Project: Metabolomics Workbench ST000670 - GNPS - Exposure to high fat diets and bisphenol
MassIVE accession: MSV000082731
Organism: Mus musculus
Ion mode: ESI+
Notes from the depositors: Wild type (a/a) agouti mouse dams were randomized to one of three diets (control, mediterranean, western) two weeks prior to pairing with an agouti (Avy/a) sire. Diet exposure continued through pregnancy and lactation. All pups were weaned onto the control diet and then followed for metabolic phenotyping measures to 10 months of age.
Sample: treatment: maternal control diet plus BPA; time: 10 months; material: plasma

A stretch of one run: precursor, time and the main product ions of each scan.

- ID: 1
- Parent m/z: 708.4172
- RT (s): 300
│ peak_mz │ Abundance │
│ 88.1132 │ 24 │
│ 565.2474 │ 3 │
│ 621.3129 │ 21 │
│ 643.2808 │ 3 │
│ 643.3009 │ 4 │
│ 666.3677 │ 25 │
│ 677.1888 │ 2 │
│ 679.3632 │ 69 │
│ 708.4141 │ 100 │
END

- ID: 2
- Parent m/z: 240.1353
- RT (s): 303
│ peak_mz │ Abundance │
│ 85.0421 │ 34 │
│ 101.0630 │ 10 │
│ 127.0861 │ 71 │
│ 149.0217 │ 78 │
│ 198.1151 │ 9 │
│ 240.1347 │ 100 │
END

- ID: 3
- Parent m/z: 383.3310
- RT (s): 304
│ peak_mz │ Abundance │
│ 284.2943 │ 12 │
│ 354.3737 │ 100 │
│ 383.3323 │ 24 │
END

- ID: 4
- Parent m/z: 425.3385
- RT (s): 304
│ peak_mz │ Abundance │
│ 284.2963 │ 10 │
│ 354.3724 │ 67 │
│ 383.3301 │ 44 │
│ 425.3390 │ 100 │
END

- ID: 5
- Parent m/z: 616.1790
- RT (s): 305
│ peak_mz │ Abundance │
│ 184.0728 │ 26 │
│ 485.3611 │ 28 │
│ 498.1442 │ 3 │
│ 508.4402 │ 3 │
│ 557.1665 │ 14 │
│ 590.4575 │ 8 │
│ 608.3682 │ 3 │
│ 608.4644 │ 55 │
│ 614.1971 │ 3 │
│ 616.1760 │ 100 │
END

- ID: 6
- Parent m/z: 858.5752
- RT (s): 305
│ peak_mz │ Abundance │
│ 59.0625 │ 8 │
│ 184.0733 │ 29 │
│ 557.1644 │ 3 │
│ 608.4628 │ 6 │
│ 616.1776 │ 21 │
│ 717.5534 │ 81 │
│ 858.5745 │ 100 │
END

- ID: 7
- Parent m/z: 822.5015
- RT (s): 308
│ peak_mz │ Abundance │
│ 184.0731 │ 14 │
│ 386.1690 │ 2 │
│ 604.3356 │ 2 │
│ 616.1786 │ 3 │
│ 639.4916 │ 1 │
│ 675.5435 │ 27 │
│ 763.4846 │ 2 │
│ 822.5042 │ 100 │
END

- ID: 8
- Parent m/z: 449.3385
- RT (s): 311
│ peak_mz │ Abundance │
│ 59.0619 │ 100 │
│ 149.0235 │ 4 │
│ 417.1585 │ 9 │
│ 433.1974 │ 3 │
│ 433.3281 │ 11 │
│ 449.3350 │ 42 │
END

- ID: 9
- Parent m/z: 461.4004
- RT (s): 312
│ peak_mz │ Abundance │
│ 131.0838 │ 6 │
│ 149.0983 │ 4 │
│ 177.0903 │ 13 │
│ 193.1219 │ 5 │
│ 401.3643 │ 9 │
│ 419.3462 │ 10 │
│ 429.3764 │ 34 │
│ 449.2951 │ 4 │
│ 449.3376 │ 50 │
│ 461.3986 │ 100 │
END

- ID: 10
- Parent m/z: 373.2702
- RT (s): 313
│ peak_mz │ Abundance │
│ 131.0824 │ 10 │
│ 159.1170 │ 17 │
│ 195.1339 │ 5 │
│ 337.2524 │ 6 │
│ 353.3582 │ 100 │
│ 355.2644 │ 19 │
│ 355.2859 │ 6 │
│ 373.2705 │ 21 │
END

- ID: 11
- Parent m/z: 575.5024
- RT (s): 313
│ peak_mz │ Abundance │
│ 57.0752 │ 2 │
│ 147.1140 │ 1 │
│ 213.1601 │ 2 │
│ 337.2487 │ 2 │
│ 353.3616 │ 11 │
│ 355.2683 │ 6 │
│ 373.2142 │ 9 │
│ 373.2639 │ 2 │
│ 373.2798 │ 3 │
│ 575.5009 │ 100 │
END

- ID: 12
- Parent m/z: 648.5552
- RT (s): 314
│ peak_mz │ Abundance │
│ 184.0733 │ 13 │
│ 337.2513 │ 4 │
│ 355.2627 │ 19 │
│ 373.2740 │ 21 │
│ 391.2838 │ 23 │
│ 590.4574 │ 11 │
│ 599.5001 │ 3 │
│ 608.4648 │ 100 │
│ 648.5546 │ 7 │
END

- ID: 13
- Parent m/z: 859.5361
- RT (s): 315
│ peak_mz │ Abundance │
│ 313.2730 │ 6 │
│ 575.5014 │ 100 │
│ 599.5013 │ 67 │
│ 801.5846 │ 3 │
│ 835.5299 │ 12 │
│ 852.5555 │ 11 │
END

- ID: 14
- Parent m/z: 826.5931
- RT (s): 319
│ peak_mz │ Abundance │
│ 184.0734 │ 26 │
│ 219.1742 │ 35 │
│ 346.1763 │ 10 │
│ 564.3442 │ 33 │
│ 632.3336 │ 14 │
│ 688.3940 │ 10 │
│ 782.5107 │ 13 │
│ 808.5859 │ 72 │
│ 817.5491 │ 30 │
│ 826.5925 │ 100 │
END

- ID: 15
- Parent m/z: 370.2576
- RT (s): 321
│ peak_mz │ Abundance │
│ 149.0229 │ 16 │
│ 173.0513 │ 11 │
│ 177.0083 │ 5 │
│ 177.0436 │ 15 │
│ 195.0172 │ 22 │
│ 195.0539 │ 21 │
│ 198.9657 │ 13 │
│ 219.0567 │ 45 │
│ 219.0882 │ 5 │
│ 279.0948 │ 100 │
END

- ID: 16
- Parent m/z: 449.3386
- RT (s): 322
│ peak_mz │ Abundance │
│ 59.0626 │ 100 │
│ 149.0228 │ 71 │
│ 167.0337 │ 10 │
│ 209.0890 │ 4 │
│ 279.1577 │ 13 │
│ 391.2847 │ 77 │
│ 436.3144 │ 7 │
│ 436.3425 │ 60 │
│ 436.4110 │ 4 │
│ 449.3395 │ 60 │
END

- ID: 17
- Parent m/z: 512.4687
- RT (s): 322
│ peak_mz │ Abundance │
│ 85.0294 │ 6 │
│ 101.0616 │ 3 │
│ 149.0234 │ 4 │
│ 279.1592 │ 3 │
│ 327.2004 │ 3 │
│ 391.2840 │ 22 │
│ 436.3396 │ 16 │
│ 449.3336 │ 17 │
│ 453.3982 │ 5 │
│ 512.4688 │ 100 │
END

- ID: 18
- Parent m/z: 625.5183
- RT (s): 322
│ peak_mz │ Abundance │
│ 339.2871 │ 8 │
│ 498.1439 │ 6 │
│ 512.4641 │ 16 │
│ 557.1655 │ 18 │
│ 616.1716 │ 100 │
│ 616.4731 │ 7 │
│ 623.5038 │ 4 │
│ 625.5180 │ 87 │
END

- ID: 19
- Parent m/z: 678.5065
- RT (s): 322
│ peak_mz │ Abundance │
│ 184.0729 │ 29 │
│ 339.2895 │ 12 │
│ 512.4686 │ 16 │
│ 557.1627 │ 8 │
│ 585.1890 │ 5 │
│ 616.1739 │ 53 │
│ 618.1792 │ 30 │
│ 625.5190 │ 100 │
│ 676.2228 │ 5 │
│ 678.5066 │ 70 │
END

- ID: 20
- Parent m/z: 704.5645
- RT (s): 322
│ peak_mz │ Abundance │
│ 184.0729 │ 39 │
│ 185.0771 │ 15 │
│ 186.0769 │ 10 │
│ 557.1708 │ 4 │
│ 616.1768 │ 15 │
│ 618.1780 │ 15 │
│ 625.5172 │ 22 │
│ 678.5063 │ 33 │
│ 679.3882 │ 4 │
│ 704.5667 │ 100 │
END

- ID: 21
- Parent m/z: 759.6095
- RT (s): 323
│ peak_mz │ Abundance │
│ 184.0722 │ 49 │
│ 625.5138 │ 4 │
│ 678.5093 │ 4 │
│ 701.5588 │ 42 │
│ 704.5626 │ 15 │
│ 754.5360 │ 100 │
END

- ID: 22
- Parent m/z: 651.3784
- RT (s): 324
│ peak_mz │ Abundance │
│ 159.0792 │ 21 │
│ 215.1427 │ 12 │
│ 231.0741 │ 8 │
│ 253.1220 │ 14 │
│ 261.1230 │ 6 │
│ 361.0970 │ 8 │
│ 417.1599 │ 100 │
│ 539.2547 │ 22 │
│ 595.3160 │ 77 │
│ 651.3798 │ 74 │
END

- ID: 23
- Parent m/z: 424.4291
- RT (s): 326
│ peak_mz │ Abundance │
│ 59.0617 │ 21 │
│ 331.3353 │ 8 │
│ 340.3565 │ 9 │
│ 349.3504 │ 15 │
│ 366.3732 │ 100 │
│ 407.3350 │ 4 │
END

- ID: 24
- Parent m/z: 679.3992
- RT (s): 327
│ peak_mz │ Abundance │
│ 59.0625 │ 4 │
│ 119.0857 │ 3 │
│ 340.3573 │ 7 │
│ 385.2954 │ 3 │
│ 519.3676 │ 5 │
│ 621.3481 │ 7 │
│ 653.4418 │ 100 │
│ 670.4694 │ 30 │
│ 679.3951 │ 19 │
END

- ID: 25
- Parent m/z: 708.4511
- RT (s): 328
│ peak_mz │ Abundance │
│ 184.0734 │ 46 │
│ 701.5608 │ 100 │
│ 708.4436 │ 25 │
END

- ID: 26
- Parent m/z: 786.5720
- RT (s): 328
│ peak_mz │ Abundance │
│ 184.0734 │ 47 │
│ 313.2744 │ 51 │
│ 337.2737 │ 42 │
│ 339.2905 │ 16 │
│ 429.3753 │ 19 │
│ 575.5053 │ 100 │
│ 701.5596 │ 74 │
│ 708.4097 │ 31 │
│ 708.4497 │ 39 │
│ 708.5634 │ 19 │
END

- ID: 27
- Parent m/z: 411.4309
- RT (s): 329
│ peak_mz │ Abundance │
│ 337.3448 │ 5 │
│ 351.2269 │ 4 │
│ 352.3569 │ 50 │
│ 368.3810 │ 16 │
│ 371.2363 │ 4 │
│ 371.3102 │ 5 │
│ 388.2503 │ 9 │
│ 388.3564 │ 100 │
│ 411.4326 │ 17 │
END

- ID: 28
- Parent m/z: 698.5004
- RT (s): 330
│ peak_mz │ Abundance │
│ 119.0857 │ 5 │
│ 184.0733 │ 80 │
│ 653.4421 │ 8 │
│ 656.1684 │ 5 │
│ 671.5502 │ 3 │
│ 689.5606 │ 100 │
│ 698.4991 │ 31 │
END

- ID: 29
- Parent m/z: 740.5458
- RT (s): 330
│ peak_mz │ Abundance │
│ 528.4743 │ 30 │
│ 652.4689 │ 34 │
│ 689.5571 │ 5 │
│ 698.5048 │ 4 │
│ 711.5396 │ 100 │
END

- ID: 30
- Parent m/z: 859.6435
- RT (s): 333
│ peak_mz │ Abundance │
│ 184.0728 │ 18 │
│ 413.2652 │ 52 │
│ 469.3296 │ 4 │
│ 469.3630 │ 7 │
│ 754.5369 │ 100 │
│ 859.6369 │ 20 │
END
